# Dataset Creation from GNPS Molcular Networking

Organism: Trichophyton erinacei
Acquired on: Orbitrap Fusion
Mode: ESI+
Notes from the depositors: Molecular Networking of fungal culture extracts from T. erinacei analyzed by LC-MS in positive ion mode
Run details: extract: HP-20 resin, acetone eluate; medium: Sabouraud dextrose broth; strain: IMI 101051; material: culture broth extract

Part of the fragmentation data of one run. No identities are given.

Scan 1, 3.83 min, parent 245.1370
strong (>30%): 217.153
medium (5-30%): 98.049 200.133 216.181 218.130
weak (<5%): 120.133

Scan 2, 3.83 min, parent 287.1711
strong (>30%): 244.111 245.143
medium (5-30%): 138.117 216.137 217.119 246.133 259.161 269.046 270.111
weak (<5%): 228.093

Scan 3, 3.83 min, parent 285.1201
strong (>30%): 225.123 240.092 241.998 244.049 255.069 257.138 258.060 266.069 267.153 268.042

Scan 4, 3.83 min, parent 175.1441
strong (>30%): 148.116 158.122
medium (5-30%): 94.130 132.070 134.119 146.076 147.094 159.148 160.119
weak (<5%): 120.146

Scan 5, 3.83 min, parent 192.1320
strong (>30%): 123.115 146.089 149.118 175.163
medium (5-30%): 70.067 120.159 150.043 163.051 164.018 174.057

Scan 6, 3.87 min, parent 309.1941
strong (>30%): 150.107 210.121 263.192
medium (5-30%): 127.158 150.997 164.049 196.137 211.111 264.156
weak (<5%): 291.127

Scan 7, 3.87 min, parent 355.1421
strong (>30%): 307.172
medium (5-30%): 307.926 319.205 337.188 338.131
weak (<5%): 212.030 213.153 310.100

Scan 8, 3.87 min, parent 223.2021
strong (>30%): 152.120 195.237
medium (5-30%): 153.091 167.088 194.168 196.150
weak (<5%): 182.146

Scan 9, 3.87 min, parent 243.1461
strong (>30%): 153.078 165.121 207.169 225.211
medium (5-30%): 161.122 166.112 179.145 189.206 195.077 226.186

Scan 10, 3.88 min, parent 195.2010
strong (>30%): 177.042
medium (5-30%): 135.109 147.138 149.124 151.084 178.052
weak (<5%): 159.069

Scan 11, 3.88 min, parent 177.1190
strong (>30%): 135.080 149.151
medium (5-30%): 147.065 150.128 159.112
weak (<5%): 121.133

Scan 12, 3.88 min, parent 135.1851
strong (>30%): 79.998 94.091 107.125 108.137 117.096 118.094 130.965
medium (5-30%): 65.987 66.943 78.959
